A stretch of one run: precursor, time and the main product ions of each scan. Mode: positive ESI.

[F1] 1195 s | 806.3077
81.106	20
83.037	22
95.094	36
109.094	48
184.060	100
266.322	13
310.305	19
311.311	14
489.954	66
534.033	17

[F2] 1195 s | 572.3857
74.062	18
355.304	5
370.356	10
371.316	9
372.295	7
383.328	12
387.262	5
411.393	16
443.310	100
499.312	86

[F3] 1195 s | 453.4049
54.933	3
88.066	14
142.116	100
312.380	91
435.227	3

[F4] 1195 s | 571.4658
80.962	5
102.082	4
123.109	25
124.098	14
313.356	10
314.279	5
368.342	22
369.347	89
370.347	100
371.355	90

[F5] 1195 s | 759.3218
166.960	3
184.034	34
185.055	4
286.270	100
299.149	10
300.079	5
354.981	3
356.077	3
359.071	6
742.266	20

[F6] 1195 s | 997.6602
387.351	11
443.267	100
499.390	47

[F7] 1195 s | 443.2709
56.954	8
71.091	12
121.129	6
139.151	16
185.116	29
203.120	100
331.131	7
332.197	17
387.236	12
388.218	66

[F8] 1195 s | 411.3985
69.080	31
81.019	53
83.116	49
95.055	100
97.086	35
109.094	68
123.106	49
137.180	40
191.130	44
355.281	31

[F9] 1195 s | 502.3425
88.079	12
119.031	3
308.360	3
359.181	2
388.231	2
389.309	12
390.220	11
444.290	5
445.283	34
446.274	100

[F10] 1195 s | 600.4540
88.043	7
103.090	100
103.980	12
243.134	30
265.296	7
381.244	25
444.354	8
445.163	18
501.323	17
584.454	18

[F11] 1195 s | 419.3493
57.039	40
71.062	100
85.112	56
148.952	90
167.026	7

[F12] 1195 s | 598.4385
100.055	100
298.908	6
299.305	5
300.218	5
301.019	6
340.136	4
443.299	44
486.351	9
499.396	41
545.447	6

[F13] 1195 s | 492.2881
71.081	18
74.014	71
149.066	18
195.062	14
271.082	66
327.174	100
363.070	56
377.321	21
383.231	73
419.267	34

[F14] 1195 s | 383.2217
57.016	100
71.029	65
83.025	30
85.000	46
95.061	57
97.086	31
109.098	40
123.111	24
271.025	59
327.227	71

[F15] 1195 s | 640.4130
123.018	5
141.985	5
184.129	8
387.215	9
388.359	7
443.276	37
444.319	100
499.434	16
500.314	96
623.427	9

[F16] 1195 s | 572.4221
73.984	65
356.203	12
371.405	7
384.355	14
412.302	22
443.302	36
444.210	100
461.179	9
499.388	23
500.399	89

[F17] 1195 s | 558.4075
58.963	8
59.964	27
102.045	5
443.219	100
445.158	8
446.259	20
485.320	6
499.344	96
500.025	4
502.280	24

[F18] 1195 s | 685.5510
71.043	3
95.038	4
133.049	12
239.025	4
272.245	7
359.815	4
360.191	4
429.173	5
430.085	6
570.601	100

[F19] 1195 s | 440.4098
71.994	9
88.058	16
142.054	81
143.069	28
155.953	9
174.046	28
283.231	30
300.341	14
340.287	100
422.273	9

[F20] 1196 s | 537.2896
149.016	18
166.925	15
281.134	15
282.028	12
299.021	69
300.069	100
360.020	12
415.999	42
481.191	14
519.289	11

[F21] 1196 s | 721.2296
71.077	11
183.219	5
184.095	100
230.274	17
244.013	5
245.184	12
247.232	8
457.135	5
522.968	7
662.368	6

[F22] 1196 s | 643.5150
95.098	9
112.986	9
164.996	12
277.228	51
295.267	16
313.260	100
351.376	36
369.112	12
589.595	30
607.662	19

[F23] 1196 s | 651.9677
355.731	22
425.984	21
467.842	50
482.784	20
483.147	22
509.759	33
510.136	39
524.905	22
552.023	100
584.010	27

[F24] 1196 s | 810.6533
183.982	39
387.319	9
443.322	100
499.394	58

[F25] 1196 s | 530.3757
109.139	5
184.030	100
185.016	36
229.127	20
312.296	18
341.285	31
443.297	65
495.477	21
499.417	60
512.418	26

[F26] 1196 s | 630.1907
222.860	45
282.051	29
284.338	26
285.005	61
298.855	32
355.065	54
356.015	100
371.999	40
413.659	32
500.096	28

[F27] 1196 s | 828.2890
184.079	41
557.107	27
598.111	16
599.250	17
640.098	25
712.165	100
726.146	90
754.252	23
768.201	19
810.350	19

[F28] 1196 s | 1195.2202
98.041	5
126.049	13
140.089	12
154.121	4
179.138	5
196.119	100
213.217	14
239.121	8
257.229	10
717.239	7

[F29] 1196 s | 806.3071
81.073	24
83.092	33
95.040	50
96.971	32
112.011	29
184.087	100
195.241	23
490.041	63
491.113	24
521.407	31

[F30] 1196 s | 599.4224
216.119	4
226.084	9
245.930	11
266.108	7
431.253	15
444.226	4
487.321	92
500.298	4
543.043	12
543.432	100

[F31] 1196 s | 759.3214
95.075	7
184.106	100
282.273	36
286.236	54
287.316	73
299.076	18
300.045	14
300.971	10
359.063	11
743.344	30

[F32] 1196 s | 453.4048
71.079	11
138.143	17
142.035	54
143.060	19
166.130	30
184.072	100
312.374	12
313.313	48
418.332	11
436.426	57

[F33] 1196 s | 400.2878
56.965	35
71.029	15
85.034	23
87.017	99
105.079	16
221.031	12
249.142	14
267.063	24
277.228	11
314.312	100

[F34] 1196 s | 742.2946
286.289	60
287.257	100
510.808	3

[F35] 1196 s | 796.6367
102.126	6
125.162	3
162.911	3
184.051	100
226.918	3
443.337	46
499.285	24
499.807	4
613.537	21
737.480	8

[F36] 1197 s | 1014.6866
184.059	39
197.791	19
377.103	18
393.140	24
429.059	23
443.425	41
499.346	100
591.786	25
842.804	19
929.788	27

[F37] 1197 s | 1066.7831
313.248	24
368.256	46
533.572	13
568.353	100
568.688	54
591.401	13
614.264	13
659.747	12
662.781	15
824.215	14

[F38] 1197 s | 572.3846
74.045	71
109.079	14
384.282	26
412.239	31
443.204	36
444.291	99
461.280	73
499.313	27
500.305	100
517.334	50

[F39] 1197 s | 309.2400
56.951	21
58.975	100
69.045	11
70.968	10
83.083	12
95.089	17
97.056	9
109.149	7
123.015	28
291.204	9

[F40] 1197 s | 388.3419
56.949	11
70.955	6
111.067	12
129.045	19
147.048	9
275.140	9
276.086	15
314.242	100
331.140	19
332.130	81

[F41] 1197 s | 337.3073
56.982	15
69.023	13
71.046	9
81.048	13
95.095	13
109.121	10
123.161	9
281.196	11
319.248	9
337.311	100

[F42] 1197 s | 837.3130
96.993	49
111.056	65
138.063	49
183.977	100
202.193	44
245.158	50
280.255	59
526.230	52
528.375	42
636.550	42

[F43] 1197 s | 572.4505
74.037	81
355.261	26
369.341	39
370.354	55
371.416	48
372.375	33
383.371	38
411.381	57
443.246	100
499.361	95

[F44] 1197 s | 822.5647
86.015	6
184.044	100
185.036	4
197.006	3
340.342	3
423.164	4
518.087	3
639.505	13
763.612	3
804.535	4

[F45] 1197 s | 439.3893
54.912	4
71.039	3
88.084	18
109.040	4
137.100	3
142.042	100
379.240	23
379.697	4
383.221	4
421.305	3

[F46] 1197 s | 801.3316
71.003	20
81.042	25
83.093	24
95.067	28
184.093	92
267.322	29
328.300	100
517.971	30
643.094	40
784.320	71

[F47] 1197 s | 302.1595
56.940	4
71.044	2
85.012	4
99.029	100
102.110	9
107.128	2
109.040	2
123.082	4
141.057	7
213.057	13

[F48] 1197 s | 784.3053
71.056	49
81.014	54
83.035	38
95.065	89
97.044	62
109.070	62
184.110	78
267.304	65
328.314	100
518.008	37

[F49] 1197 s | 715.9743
356.710	39
384.808	83
426.815	90
468.789	83
483.878	36
510.943	100
514.809	43
542.964	33
579.046	68
606.027	61

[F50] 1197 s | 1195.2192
98.062	6
111.913	7
126.017	24
140.123	18
162.121	6
179.083	8
196.120	100
197.186	53
239.084	8
258.076	16

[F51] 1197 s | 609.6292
123.066	4
303.053	3
312.348	69
313.286	100
368.242	7
511.007	6
550.600	3
554.528	3
557.438	9
575.752	4

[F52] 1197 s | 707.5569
123.055	10
168.132	11
184.124	5
283.280	6
340.339	100
366.284	6
395.282	3
422.431	3
443.264	4
648.474	3

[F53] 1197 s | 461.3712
148.997	100
164.026	65
167.095	66
203.103	54
221.148	66
224.975	64
226.952	65
300.870	65
320.250	80
405.118	85

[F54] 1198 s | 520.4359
85.081	2
86.075	5
104.124	61
158.961	4
184.078	100
300.115	3
337.312	3
383.357	3
502.371	17

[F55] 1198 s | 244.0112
54.900	78
72.968	27
83.098	100
111.992	6
141.147	8
142.003	6
157.957	7
159.952	21
215.956	13
226.076	7

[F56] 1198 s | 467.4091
97.087	31
109.111	24
121.064	28
149.164	23
233.137	92
261.192	40
411.323	44
431.358	100
431.741	23
449.463	26

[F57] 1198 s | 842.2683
183.973	100
286.137	35
291.282	82
321.178	21
644.043	40
670.288	38
683.987	29
684.302	30
754.139	24
824.258	34

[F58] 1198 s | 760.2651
81.012	17
142.054	26
184.048	100
239.179	16
282.223	42
286.338	31
287.289	47
299.033	18
301.081	9
743.339	23

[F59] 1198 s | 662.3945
80.967	5
95.099	3
139.170	3
184.071	15
202.177	17
491.221	6
521.283	100
521.894	4
535.920	5
538.045	3

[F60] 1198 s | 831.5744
184.068	34
185.068	8
285.115	4
301.328	7
413.206	61
441.341	100
487.488	5
521.602	6
648.421	5
715.270	7

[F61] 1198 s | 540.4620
81.038	3
89.078	2
102.025	3
123.135	23
283.238	13
300.284	5
311.346	2
340.322	100
366.325	4
368.403	32

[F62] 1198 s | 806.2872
81.053	28
83.042	30
95.070	100
97.070	19
109.101	35
184.096	37
194.121	27
212.125	31
489.756	23
490.124	39

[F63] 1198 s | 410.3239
71.988	34
95.030	25
228.938	24
272.044	32
291.290	60
298.207	100
354.295	53
354.695	27
363.422	37
392.335	43

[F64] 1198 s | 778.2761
78.942	17
81.037	67
142.097	100
183.980	41
428.879	15
490.046	48
512.950	16
516.766	15
544.954	17
718.036	14

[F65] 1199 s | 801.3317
95.117	32
109.053	36
184.075	100
263.008	27
268.226	31
280.247	89
306.288	69
324.129	40
329.296	30
785.327	43

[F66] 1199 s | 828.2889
570.810	6
571.167	5
599.075	6
641.071	4
655.407	4
684.354	4
712.139	31
713.148	100
727.284	5
811.370	7

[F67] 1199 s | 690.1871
66.966	10
81.099	19
83.094	8
95.101	100
98.044	8
168.107	8
184.116	8
194.148	43
212.129	75
230.180	11

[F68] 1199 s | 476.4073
149.008	49
167.034	43
221.107	70
224.986	100
239.062	99
281.087	16
295.088	72
299.021	100
369.098	74
381.302	39

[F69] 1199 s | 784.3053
80.967	42
82.058	34
85.078	62
95.068	82
97.131	31
123.147	33
184.037	100
268.259	31
328.094	40
329.243	80

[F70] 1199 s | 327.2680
56.962	57
70.984	14
95.052	15
98.926	100
153.046	17
174.995	15
215.123	15
233.049	26
250.977	15
309.247	18

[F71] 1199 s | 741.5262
81.012	3
123.069	8
184.062	3
311.303	15
328.297	3
368.380	100
369.064	2
394.323	2
413.289	2
485.305	2

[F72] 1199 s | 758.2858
184.054	100
281.062	5
299.098	19
359.073	6
384.848	5
415.025	7
429.030	7
476.034	36
519.967	23
553.147	4

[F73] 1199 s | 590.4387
104.093	17
166.174	35
167.070	33
369.327	26
395.380	14
473.439	17
479.295	100
491.367	23
535.340	33
573.493	16

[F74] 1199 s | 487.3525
62.057	8
95.065	5
146.915	5
157.047	13
203.001	5
315.265	13
346.324	100
375.179	17
431.193	40
469.393	6

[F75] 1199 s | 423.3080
56.910	11
71.015	10
83.050	11
88.981	18
99.050	100
109.128	14
133.034	24
300.233	15
368.171	17
406.391	11

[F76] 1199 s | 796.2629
81.032	13
102.067	16
104.069	11
142.010	30
184.059	100
443.186	23
491.245	10
499.416	18
613.526	27
737.614	14

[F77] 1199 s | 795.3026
81.074	40
95.096	12
123.950	27
142.031	100
184.042	28
328.190	13
490.021	19
533.895	17
534.203	12
590.220	14

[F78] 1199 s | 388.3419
56.915	14
111.001	9
123.032	8
129.032	11
275.952	9
277.025	17
315.269	42
332.159	30
333.103	100
371.447	7

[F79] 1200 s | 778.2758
81.055	100
142.090	96
143.045	69
357.044	48
413.233	44
490.137	39
513.948	62
521.217	38
534.087	49
744.361	94

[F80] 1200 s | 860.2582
83.097	7
95.094	8
99.077	10
123.026	6
184.061	5
221.241	10
264.274	12
282.249	100
441.154	10
442.430	6

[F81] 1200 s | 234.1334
44.905	11
56.953	12
70.963	13
83.024	17
101.086	12
111.104	52
154.980	67
172.894	61
173.222	31
217.208	100

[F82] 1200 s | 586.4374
88.076	100
89.101	27
90.080	12
184.126	3
444.272	3
445.317	4
500.367	4
501.451	2

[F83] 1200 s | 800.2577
81.038	24
95.078	25
97.133	22
184.034	100
219.167	43
328.187	66
517.947	23
643.163	42
784.185	21
784.509	20

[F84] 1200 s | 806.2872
81.015	29
83.038	30
95.064	100
96.025	35
109.066	21
184.171	39
194.169	34
212.192	30
489.959	41
491.002	47

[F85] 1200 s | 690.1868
82.025	12
95.056	100
96.068	45
152.175	14
184.051	34
194.142	21
195.224	34
212.220	40
213.147	38
413.140	11

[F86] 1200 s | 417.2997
56.979	12
69.007	21
71.084	20
83.069	13
119.000	46
120.116	29
148.972	50
305.183	18
361.174	46
417.297	100

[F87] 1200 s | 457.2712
56.972	6
187.194	8
272.141	7
315.129	11
345.169	15
377.291	7
401.269	100
419.314	16
439.099	10
439.513	10

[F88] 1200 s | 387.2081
57.081	6
275.105	24
331.229	100

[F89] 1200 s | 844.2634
108.042	5
184.071	11
185.140	4
569.850	8
570.159	6
590.149	7
600.145	4
658.056	100
658.578	11
661.590	5

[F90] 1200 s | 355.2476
56.923	18
71.076	8
73.052	64
91.117	68
94.996	10
249.257	11
267.061	8
268.997	15
284.905	100
299.198	8

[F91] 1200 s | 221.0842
57.010	5
68.960	5
73.020	17
75.036	7
91.034	16
93.089	10
121.053	5
148.992	100
163.009	4
177.037	8

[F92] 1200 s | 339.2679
56.933	12
69.092	4
83.043	4
95.085	5
133.078	7
177.040	25
227.054	5
233.151	42
283.166	71
339.267	100

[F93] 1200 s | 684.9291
354.974	37
356.088	39
359.080	100
359.899	72
429.122	38
430.138	79
476.929	24
518.868	35
552.974	32
620.982	43

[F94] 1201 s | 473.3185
123.028	3
202.111	3
304.926	7
305.256	7
360.833	2
361.255	100
361.889	2
413.317	3
417.240	59
455.361	2

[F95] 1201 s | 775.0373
184.068	76
238.802	42
425.492	59
425.869	49
467.772	54
509.881	65
510.324	60
513.800	77
577.863	71
715.098	100

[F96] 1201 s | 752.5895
86.019	5
184.065	100
227.152	80
228.202	36

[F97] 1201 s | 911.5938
87.059	13
107.942	3
175.057	3
290.981	4
413.261	21
493.332	4
521.351	100
521.827	8
655.560	3
911.599	9

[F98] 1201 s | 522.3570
86.029	8
104.058	79
105.085	18
184.097	100
184.995	22
365.306	12
381.212	8
463.081	8
463.485	51
505.525	32

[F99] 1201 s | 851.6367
84.030	5
123.112	8
184.071	10
202.055	11
284.173	11
311.352	5
368.380	100
521.293	6
651.602	35
677.590	4

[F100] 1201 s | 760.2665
69.021	14
97.121	18
184.095	28
240.192	38
241.201	12
266.212	17
284.213	24
489.997	100
534.014	50
744.331	43

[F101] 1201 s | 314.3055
54.962	46
57.028	16
61.987	9
81.041	28
91.056	100
91.985	56
148.993	38
149.970	33
225.074	58
286.255	13

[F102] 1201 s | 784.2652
83.036	9
85.112	9
95.093	18
97.047	9
109.122	19
184.005	100
263.309	9
267.313	12
306.224	16
328.181	28

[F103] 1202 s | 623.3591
184.096	6
493.335	7
495.345	5
511.256	22
521.326	100
541.602	4
549.265	7
549.664	4
567.412	6
605.366	17

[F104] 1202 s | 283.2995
54.969	11
56.926	3
68.986	2
88.070	34
142.112	100
177.063	4

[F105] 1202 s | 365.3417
57.049	100
80.948	58
83.038	66
85.089	45
95.059	69
97.097	90
111.078	57
123.162	69
305.349	76
347.227	59

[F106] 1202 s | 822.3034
79.032	11
82.975	4
94.917	7
97.039	4
122.987	10
184.017	100
490.038	9
534.189	4
639.466	11
804.722	6

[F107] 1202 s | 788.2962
81.076	6
83.086	7
85.115	8
95.092	9
109.119	6
113.111	11
267.303	12
268.236	9
310.298	54
311.268	100

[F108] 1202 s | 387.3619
57.010	7
83.062	4
85.015	9
95.007	3
109.105	4
227.097	3
275.079	24
287.286	3
331.133	100
369.303	3

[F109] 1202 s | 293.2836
57.026	27
68.999	14
71.039	21
83.116	15
85.019	15
95.114	15
101.111	58
109.142	17
123.057	93
148.940	100

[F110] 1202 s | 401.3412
56.964	40
95.114	43
123.051	32
137.106	42
163.048	32
165.082	31
175.091	28
345.186	50
365.323	29
383.317	100

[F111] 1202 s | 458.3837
88.030	13
109.068	20
127.032	100
153.101	25
181.061	34
185.155	14
199.050	29
203.100	42
308.259	33
402.239	21

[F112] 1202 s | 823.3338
95.084	9
122.987	7
183.993	100
184.980	13
340.336	15
402.160	8
441.308	9
490.054	9
805.445	7
805.770	7

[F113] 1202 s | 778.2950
299.026	57
300.117	37
301.121	38
355.075	65
356.117	100
357.084	100
358.138	72
359.013	35
359.968	41
360.930	50

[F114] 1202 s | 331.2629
57.020	13
99.063	7
181.025	2
257.242	4
275.073	100
313.241	2

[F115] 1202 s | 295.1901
56.992	10
72.990	24
91.044	22
95.087	3
123.084	3
221.145	3
225.000	100
227.034	16
277.165	3
295.191	9

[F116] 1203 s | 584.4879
70.943	15
85.013	14
89.074	46
120.941	16
133.134	69
164.987	17
315.123	100
340.108	19
441.400	65
513.487	17

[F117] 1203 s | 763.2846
240.233	58
241.204	42
266.127	55
266.994	41
284.253	48
490.104	100
491.310	74
534.012	65
535.092	62
745.287	78

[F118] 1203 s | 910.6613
86.976	100
131.042	45
133.134	20
135.141	28
175.225	29
179.038	25
184.159	15
434.338	16
892.549	17
910.655	53

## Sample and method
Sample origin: Homo sapiens
Mass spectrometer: Orbitrap Eclipse
Material: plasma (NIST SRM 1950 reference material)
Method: MS/MS in quadrupole linear ion trap
Title: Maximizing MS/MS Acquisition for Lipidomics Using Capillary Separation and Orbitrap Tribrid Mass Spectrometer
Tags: lipidomics, nanoLC, tribrid instrument
